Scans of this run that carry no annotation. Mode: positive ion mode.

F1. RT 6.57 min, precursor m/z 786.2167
348.070/100
439.106/81
136.063/41
349.068/14
250.096/13
137.061/11
440.117/10
439.133/9
444.060/8
457.114/8
441.113/7
777.491/7
438.888/6
556.312/6
775.857/6
635.718/6
253.109/6
699.011/6
296.118/6
323.110/6
361.093/6
378.075/6
613.381/6
565.018/6
682.755/6
741.132/6
438.250/6
516.868/6
250.210/5
264.095/5
312.973/5
375.736/5
585.016/5
630.369/5
703.717/5
130.052/5

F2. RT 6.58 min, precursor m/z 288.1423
229.086/100
180.080/66
189.074/53
241.106/46
178.078/41
152.064/41
240.103/39
225.105/34
222.069/30
89.041/29
111.076/29
171.110/29
176.076/29
186.092/29
271.223/28
84.045/28
209.110/28
80.940/27
110.999/27
125.961/27
140.037/27
201.119/27
215.080/27
278.964/27
145.075/26
159.067/26
228.933/26
286.182/26
152.051/25
176.061/25
268.123/25
84.961/24
171.050/24
190.052/24
236.996/24
266.117/24

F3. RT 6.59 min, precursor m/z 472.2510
187.086/100
205.099/66
159.090/18
145.073/17
369.158/17
268.135/15
130.047/13
243.127/13
305.905/13
196.062/12
346.096/12
418.233/12
268.913/12
379.082/12
358.123/11
384.034/11
453.242/11
142.103/11
343.095/11
261.109/11
345.046/11
213.093/10
256.903/10
337.032/10
374.047/10
407.913/10
119.071/10
120.082/10
172.065/10
201.095/10
298.118/10
334.863/10
380.054/10
427.070/10
465.239/10
210.927/10

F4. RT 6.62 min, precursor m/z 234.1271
188.108/100
193.027/69
146.061/34
175.012/31
103.057/26
161.081/26
171.074/26
180.088/23
221.107/20
107.995/19
217.004/19
91.054/19
175.068/19
131.041/18
131.049/18
107.049/17
215.080/17
120.075/17
157.071/17
175.027/17
204.085/17
120.092/16
121.070/16
176.987/16
200.106/16
115.064/16
119.089/16
128.002/16
88.967/15
92.058/15
102.969/15
112.048/15
164.073/15
188.979/15
193.933/15
194.999/15

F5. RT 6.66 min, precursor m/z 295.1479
120.081/100
166.085/58
84.044/27
103.054/26
278.105/14
186.096/11
186.089/10
232.097/10
130.050/8
186.099/6
121.083/5
131.051/4
233.105/3
104.058/3
279.105/3
108.050/2
180.074/2
121.074/2
121.096/2
168.091/2
79.055/2
93.070/2
187.093/2
91.058/2
186.111/2

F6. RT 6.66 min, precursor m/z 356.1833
180.077/100
354.202/89
168.080/82
157.077/66
158.057/66
248.935/66
167.075/64
229.016/64
232.101/64
130.061/63
188.070/63
246.132/63
181.081/59
310.152/59
336.161/59
182.080/57
293.107/57
173.145/55
313.141/55
256.131/54
103.055/52
128.000/52
198.093/52
315.182/52
83.041/50
145.063/50
188.088/50
211.094/50
318.066/50
169.080/48
231.090/48
232.112/48
253.019/48
275.028/48
132.083/46
206.891/46

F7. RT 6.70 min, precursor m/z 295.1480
120.080/100
166.086/79
120.091/39
232.098/23
130.052/22
103.055/20
186.094/20
121.080/19
84.043/17
91.054/15
278.111/15
166.108/10
149.060/9
278.090/8
189.097/6
264.113/6
116.061/5
150.189/5
186.109/5
194.127/5
197.125/5
89.051/5
121.038/5
230.134/5
103.075/5
151.018/5
208.082/5
145.989/5
221.112/5
103.066/4
132.062/4
252.117/4
121.109/4
135.047/4
174.022/4
204.170/4

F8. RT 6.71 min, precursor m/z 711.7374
173.127/100
201.123/65
129.103/32
711.748/22
183.114/16
173.150/15
262.105/15
228.133/13
428.246/13
660.299/13
300.185/11
86.093/10
274.099/10
131.081/10
173.161/10
262.066/9
315.156/9
172.070/9
245.078/8
645.700/8
504.229/8
509.315/8
527.319/8
705.668/8
368.149/8
400.251/8
629.339/8
603.262/7
174.132/7
84.080/7
240.093/7
697.934/7
644.984/7
230.110/7
288.151/7
297.146/7

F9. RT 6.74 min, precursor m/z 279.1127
149.021/100
176.986/39
121.028/39
219.062/30
219.059/24
203.002/23
221.013/22
84.044/21
153.957/20
196.000/19
250.135/16
154.964/15
177.003/15
196.007/14
168.069/13
194.989/13
264.126/13
132.960/13
207.010/13
128.060/13
179.008/13
95.005/12
149.045/12
102.947/12
220.041/11
219.113/10
215.112/10
221.100/10
144.956/9
154.085/9
167.101/9
178.964/9
233.006/9
238.039/9
276.171/9
91.051/9

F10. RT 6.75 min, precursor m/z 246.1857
85.029/100
187.097/25
86.097/5
144.098/4
188.100/4
159.968/4
187.126/3
135.114/3
85.089/3
182.082/3
151.097/3
169.080/3
176.987/3
96.048/2
110.078/2
159.093/2
190.973/2
179.981/2
132.104/2
217.137/2
129.981/2
169.109/2
193.974/2
195.067/2
202.099/2

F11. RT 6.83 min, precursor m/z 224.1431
165.056/100
91.053/74
121.064/52
93.070/50
206.091/27
165.070/19
103.054/16
79.055/15
163.075/15
119.047/14
165.042/14
91.070/10
103.042/10
121.077/10
222.105/10
131.044/9
204.089/9
92.058/9
123.105/9
203.038/9
205.105/9
143.061/9
79.064/8
168.080/8
193.086/8
120.053/8
155.983/8
87.043/7
105.046/7
115.068/7
141.068/7
166.064/7
103.072/7
134.995/7
203.069/7
105.068/7

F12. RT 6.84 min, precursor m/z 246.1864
85.028/100
187.096/29
144.101/6
86.032/5
188.100/4
84.080/2

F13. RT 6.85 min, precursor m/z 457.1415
439.098/100
243.086/60
200.078/26
216.077/25
172.083/23
414.097/20
359.148/20
439.150/19
244.083/17
360.127/15
359.128/15
399.728/13
383.005/12
441.115/12
341.130/11
351.413/11
361.122/11
240.109/11
173.072/10
377.132/10
98.990/10
288.258/10
360.140/10
190.096/10
174.101/9
184.088/9
212.111/9
229.079/9
268.911/9
273.117/9
440.197/9
118.109/9
158.986/9
262.980/9
286.146/9
417.717/9

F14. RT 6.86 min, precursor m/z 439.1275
198.067/100
216.078/57
172.078/54
243.088/51
421.085/51
224.121/45
297.119/42
147.092/40
157.072/40
397.092/39
190.099/39
226.100/39
159.089/38
341.126/36
397.081/36
396.246/36
432.204/35
147.075/34
419.276/34
304.897/33
287.149/30
229.097/30
250.118/30
205.119/29
268.058/29
410.077/28
344.657/27
171.092/27
175.013/27
199.099/27
313.250/27
111.052/26
130.068/26
141.110/26
213.123/26
266.109/26

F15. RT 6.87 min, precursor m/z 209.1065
149.061/100
151.084/46
107.048/40
124.044/36
105.063/26
113.034/24
125.097/23
166.952/23
175.065/23
150.062/20
137.956/18
80.058/18
179.046/17
95.061/16
183.021/16
80.050/15
121.047/15
88.043/14
105.071/14

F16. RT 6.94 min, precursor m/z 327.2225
207.116/100
121.079/50
158.099/46
119.051/41
176.033/31
243.134/31
290.153/30
204.908/29
226.093/29
247.045/29
119.036/28
280.159/28
87.041/27
104.055/26
189.107/26
251.995/26
313.076/26
82.062/26
117.071/26
172.085/26
240.084/26
133.084/24
165.018/24
184.097/24
151.074/23
163.975/23
192.179/23
208.113/23
224.946/23
89.058/22
103.025/22
147.045/22
147.054/22
176.061/22
187.088/22
281.173/22

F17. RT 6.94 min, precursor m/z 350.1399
106.065/100
192.048/65
174.055/44
160.041/37
118.063/15
114.037/15
107.068/13
114.000/13
305.101/11
211.071/10
146.060/9
164.053/8
193.050/7
91.055/7
175.058/6
121.011/6
79.055/6
259.088/5
236.037/5
161.039/5
121.078/5
162.036/5
114.054/4
215.050/4
333.083/4
193.061/4
218.025/4
136.065/4
86.003/4
165.064/4
137.068/4
192.085/3
116.066/3
192.075/3
165.051/3
150.032/3

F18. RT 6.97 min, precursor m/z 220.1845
161.096/100
176.975/22
153.957/18
84.959/18
135.056/17
119.086/16
115.053/15
137.952/15
143.085/14
148.988/14
130.046/14
162.097/14
176.065/14
182.069/13
144.947/12
96.941/11
128.087/11
179.015/10
195.007/10
128.063/10
156.046/10
173.106/10
107.064/9
89.037/9
206.027/9
88.970/9
136.057/9
159.098/9
169.084/9
132.004/8
134.965/8
136.980/8
170.974/8
178.135/8
199.042/8
100.935/8

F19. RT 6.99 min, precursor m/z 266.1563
85.028/100
207.065/67
105.033/31
85.039/16
144.102/10
86.031/9
106.036/9
208.067/7
92.047/5
103.058/5
207.044/5
250.115/5
84.044/4
137.070/4
144.115/3
165.069/3
169.060/3
175.090/3
86.043/3
152.077/3
152.966/3
254.016/3
264.123/3
184.969/3
197.151/3
123.093/2
156.986/2
220.020/2
83.083/2
106.073/2
124.077/2
130.063/2
161.098/2
191.081/2
215.082/2
233.093/2

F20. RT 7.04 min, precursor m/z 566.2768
266.112/100
203.081/44
264.098/29
267.113/29
137.079/21
246.098/21
253.105/16
183.087/16
505.933/16
538.176/15
186.115/15
185.110/14
265.094/14
463.962/14
349.099/14
266.139/13
483.540/13
238.088/13
320.951/13
403.492/13
537.965/13
213.085/12
309.153/12
382.143/12
403.864/12
254.082/12
266.157/12
458.180/12
462.805/12
463.923/12
547.272/12
121.052/11
184.072/11
265.106/11
267.963/11
282.020/11

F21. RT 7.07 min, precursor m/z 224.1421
165.056/100
91.054/62
93.070/48
121.064/35
92.058/16
79.055/13
103.052/11
94.072/7
111.983/7
166.058/7
77.034/7
148.972/7
115.054/6
120.052/6
119.046/6
175.094/6
82.062/6
122.081/6
118.059/6
119.091/6
90.904/5
113.044/5
102.044/5
104.066/5
116.992/5
130.070/5
155.019/5
163.071/5
118.044/5
131.054/5
182.100/5
214.759/5
216.130/5
179.105/4
163.036/4
201.099/4

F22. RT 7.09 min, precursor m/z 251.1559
105.069/100
234.111/77
122.096/27
84.044/25
103.054/11
130.052/11
106.078/10
235.108/9
205.136/9
105.091/8
201.067/8
122.088/7
116.056/6
193.085/5
203.094/5
121.076/5
204.104/4
105.033/4
121.090/4
180.110/4
196.032/4
212.089/4
221.050/4
231.073/4
232.273/4
235.134/4
184.983/3
145.065/3
148.987/3
177.015/3
107.079/3
148.083/3
163.116/3
172.044/3
197.123/3
212.971/3

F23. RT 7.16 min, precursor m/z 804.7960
313.185/100
183.073/68
129.102/61
362.200/58
229.095/40
429.172/34
530.216/32
315.131/31
110.072/31
186.087/29
185.090/29
225.102/27
412.255/27
366.155/26
274.104/26
283.108/25
216.091/24
270.112/23
145.061/23
523.266/22
157.101/22
273.146/22
339.124/22
313.117/21
400.224/21
184.072/21
201.090/21
562.321/20
610.290/20
284.118/19
270.106/18
270.116/18
198.126/18

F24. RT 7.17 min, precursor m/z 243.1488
197.128/100
84.045/97
132.101/65
129.064/59
86.097/49
113.967/31
83.088/30
202.091/29
131.978/26
158.049/24
145.970/23
121.075/19
185.100/19
102.090/19
146.096/18
183.085/18
185.986/18
197.071/18
129.052/18
126.045/17
149.090/17
152.075/17
133.104/16
176.975/16
204.969/16
227.174/16
155.116/16
187.107/16
225.886/16
164.056/15
177.046/15
211.060/15
152.064/15
211.049/15
85.048/14
198.005/14

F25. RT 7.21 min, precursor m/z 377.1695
243.086/100
172.087/49
216.080/18
198.066/15
359.138/13
243.114/12
170.072/7
199.069/6
190.097/6
200.085/5
244.089/5
244.101/5
178.129/4
217.077/4
173.090/4
110.073/4
340.200/4
145.074/4
223.151/3
241.087/3
137.070/3
245.094/3
106.063/3
214.101/3
186.094/3
214.093/3
229.102/3
235.120/3
375.224/3
159.091/3
214.119/3
130.068/2
243.152/2
209.093/2
229.080/2
153.064/2

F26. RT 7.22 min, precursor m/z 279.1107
149.023/100
176.984/78
219.059/40
121.027/33
153.957/32
158.970/24
194.993/20
178.998/18
183.038/18
150.026/18
151.957/18
148.996/17
171.045/15
154.967/14
149.042/14
201.050/14
178.994/12
183.068/12
135.069/12
135.943/12
163.022/11
220.055/10
137.050/10
131.053/10
152.983/9
161.064/9
167.975/9
220.039/9
202.995/9
230.994/9
132.080/9
233.100/9
158.988/8
187.019/8
90.945/8
114.111/8

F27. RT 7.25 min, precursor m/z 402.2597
103.040/100
385.202/75
177.110/63
235.110/48
133.090/44
163.100/40
235.125/38
147.064/34
400.143/29
89.058/28
386.198/28
255.047/26
367.664/25
129.068/24
253.115/24
219.115/23
329.131/23
341.110/22
372.931/22
191.091/21
358.679/21
94.057/20
129.102/20
158.062/20
328.051/20
339.884/20
400.211/20
104.046/20
121.047/20
149.071/20
152.073/20
197.082/20
266.112/20
272.033/20
393.727/20
230.076/19

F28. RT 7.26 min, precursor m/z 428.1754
210.091/100
236.070/67
238.078/65
282.068/55
209.077/35
130.050/33
299.102/31
365.113/24
129.068/24
247.081/23
192.083/22
145.051/21
182.097/21
136.052/20
168.054/20
196.093/20
194.076/19
281.090/19
190.997/18
136.060/18
84.043/16
199.107/16
352.079/16
383.191/15
336.801/14
215.112/13
300.120/13
349.725/13
228.958/13
273.147/13
352.950/13
299.921/12
83.057/12
107.049/12
211.145/12
238.916/12

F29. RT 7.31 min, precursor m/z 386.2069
240.114/100
241.118/24
210.102/21
213.102/16
135.075/10
130.049/9
238.097/9
368.172/8
182.084/8
256.131/8
356.169/8
265.129/7
183.092/7
94.066/6
134.071/6
240.141/6
84.043/6
119.058/5
211.107/5
120.070/4
147.075/4
211.130/3
121.078/3
239.099/3
245.142/3
118.085/3
245.110/3
183.081/3
116.067/3
239.132/3
108.067/3
193.078/2
153.067/2
237.113/2
92.051/2
200.086/2

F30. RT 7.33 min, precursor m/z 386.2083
240.113/100
241.118/30
210.101/18
134.073/14
135.079/10
265.131/8
368.172/7
213.102/6
136.085/6
241.145/5
222.103/5
183.091/5
182.079/5
94.066/5
195.091/4
147.079/4
238.098/4
256.132/4
120.066/4
356.172/4
130.051/3
93.056/3
209.093/3
194.083/3
137.050/3
166.065/3
119.058/3
223.113/2
211.110/2
247.122/2
130.066/2
211.104/2
193.076/2
184.094/2
265.149/2

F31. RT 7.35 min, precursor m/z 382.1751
257.092/100
238.095/52
256.134/42
364.131/37
382.174/34
94.067/30
240.113/29
106.065/28
195.092/26
168.082/23
225.092/19
241.119/19
166.065/18
226.070/18
134.054/17
205.083/16
198.093/15
338.283/15
225.105/15
195.080/15
210.094/15
202.058/14
355.399/14
208.102/14
141.106/13
183.128/13
367.154/13
92.048/12
105.055/12
253.136/12
80.065/12
162.099/12
305.062/12
348.984/12
366.116/12
94.075/11

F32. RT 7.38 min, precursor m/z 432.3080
415.256/100
177.111/70
133.085/59
89.060/42
102.089/20
371.215/18
221.137/17
416.248/15
84.043/13
245.142/13
391.001/11
408.733/11
327.047/11
133.100/10
300.105/10
405.305/9
277.692/9
118.089/8
283.959/8
214.966/8
372.231/8
106.065/8
148.086/8
252.027/8
303.065/8
372.075/8
155.120/7
309.175/7
327.084/7
430.217/7
179.035/7
265.162/7
180.153/7
188.056/7
238.091/7
121.030/6

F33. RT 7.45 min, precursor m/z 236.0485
193.100/100
234.150/41
149.060/31
193.120/28
78.997/28
175.076/26
193.054/21
108.094/20
176.983/20
192.187/19
131.009/19
177.953/19
148.986/18
144.040/18
162.975/18
195.097/17
120.083/17
132.966/17
149.968/17
170.944/17
117.061/16
191.041/16
86.061/15
91.059/15
124.999/15
193.028/15
194.996/15
97.005/15
98.961/14
108.072/14
115.049/14
179.070/14
188.136/14
207.120/14
157.006/14
159.974/14

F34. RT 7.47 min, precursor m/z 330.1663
330.163/100
226.096/96
149.075/88
313.035/82
135.056/75
123.053/58
108.046/55
126.054/48
123.073/45
213.073/42
123.066/40
94.065/37
209.093/36
311.198/36
197.128/34
226.120/33
124.996/26
207.125/26
249.068/26
311.121/26
223.037/25
325.089/25
208.111/24
219.982/24
236.151/24
278.205/24
84.063/23
197.981/23
229.104/23
150.073/23
190.939/23
213.018/22
264.048/22
299.894/22
192.997/21
229.999/21

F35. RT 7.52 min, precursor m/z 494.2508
365.170/100
162.024/71
419.182/44
348.150/34
366.176/34
234.989/27
262.147/26
366.182/25
116.015/22
331.108/18
391.952/18
245.055/17
245.105/17
383.059/17
84.042/16
191.119/16
349.081/16
210.974/16
213.060/16
418.327/16
445.454/16
366.055/15
107.086/14
175.084/14
464.678/14
119.071/14
145.104/14
314.815/14
411.998/14
422.952/14
147.065/13
151.125/13
169.161/13
220.114/13
365.095/13
389.199/13

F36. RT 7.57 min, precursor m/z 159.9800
120.044/100
106.991/56
130.031/54
122.966/52
84.961/50
136.955/44
133.062/42
92.975/37
121.082/21
116.066/13

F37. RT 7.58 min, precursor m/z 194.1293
135.046/100
107.048/46
105.069/19
90.049/9
155.025/9
165.035/9
134.066/8
149.000/7
153.955/7
90.952/6
91.901/6
94.065/6
122.034/6
170.986/6
179.121/6
192.176/6
89.041/6
106.071/6
138.028/6
147.121/6
135.072/6
121.063/5
84.961/4
108.081/4
134.986/4
106.084/3
91.053/2
114.039/2

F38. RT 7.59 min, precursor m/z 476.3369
459.277/100
177.109/28
133.090/20
459.316/17
89.060/14
459.352/13
221.137/12
460.280/11
127.041/9
106.061/9
371.214/6
89.069/6
334.143/5
120.077/5
222.140/5
227.892/5
234.017/5
221.175/5
193.094/5
86.097/5
179.017/5
414.317/5
417.260/5
110.069/5
229.928/5
321.104/5
371.166/5
308.043/5
375.223/5
390.959/5
396.865/5
129.101/4
189.114/4
223.076/4
226.885/4
238.067/4

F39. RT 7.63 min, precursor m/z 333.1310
260.090/100
217.101/87
168.083/69
154.064/43
196.077/37
196.094/28
289.116/27
224.071/26
130.064/25
214.083/25
242.085/24
155.073/23
217.116/19
169.093/17
186.093/17
185.078/17
170.086/16
168.101/15
170.063/15
261.091/14
157.084/14
213.907/14
301.259/13
304.904/13
253.887/12
177.980/11
199.135/11
223.003/11
255.069/11
237.246/11
119.059/11
169.078/11
197.106/11
269.119/11
291.176/11
261.148/10

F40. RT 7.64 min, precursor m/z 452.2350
274.098/100
99.052/66
145.063/60
195.101/44
153.069/40
260.908/39
89.937/34
442.194/32
323.165/31
350.883/30
150.013/28
266.132/27
355.711/27
450.246/27
256.094/26
269.971/26
288.128/26
435.290/26
180.084/25
263.014/25
419.101/25
443.192/25
207.195/24
235.023/24
242.128/24
272.043/24
330.095/24
140.072/24
202.030/24
227.908/24
314.810/24
365.820/24
161.071/23
164.081/23
220.095/23
334.230/23
